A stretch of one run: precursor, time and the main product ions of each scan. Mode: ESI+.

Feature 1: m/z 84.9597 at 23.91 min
63.9267:31
63.0353:3
63.0116:11
62.9897:100
61.9255:38

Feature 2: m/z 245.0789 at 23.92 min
226.1682:29
214.0684:100
211.8677:34
209.8732:67
196.9115:29
185.9106:95
157.8997:50
141.9189:51
133.9224:68
84.9591:58

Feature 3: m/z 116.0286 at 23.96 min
113.9654:77
107.8899:9
75.0688:10
75.0004:80
72.9868:30
72.9361:73
71.9288:30
70.0649:49
61.0067:7
60.9854:100

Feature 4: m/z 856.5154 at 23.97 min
793.5200:92
792.5225:39
775.1151:100
755.5848:62
729.5587:54
720.4308:43
540.8455:54
411.7264:39
275.1772:46
189.0754:72

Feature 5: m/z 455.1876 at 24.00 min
455.1851:39
409.7737:72
400.8503:26
389.7811:57
382.2528:50
376.7621:79
376.2550:73
365.8005:30
348.2872:100
131.9280:47

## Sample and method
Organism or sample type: Homo sapiens
Acquired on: 6540 Q-TOF LC/MS
Preparation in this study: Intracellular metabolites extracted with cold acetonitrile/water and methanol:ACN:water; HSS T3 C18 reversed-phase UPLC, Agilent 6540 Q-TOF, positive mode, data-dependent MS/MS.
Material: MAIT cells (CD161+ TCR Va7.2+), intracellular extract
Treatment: anti-CD3/CD28 antibodies
Time: 16 h
Title: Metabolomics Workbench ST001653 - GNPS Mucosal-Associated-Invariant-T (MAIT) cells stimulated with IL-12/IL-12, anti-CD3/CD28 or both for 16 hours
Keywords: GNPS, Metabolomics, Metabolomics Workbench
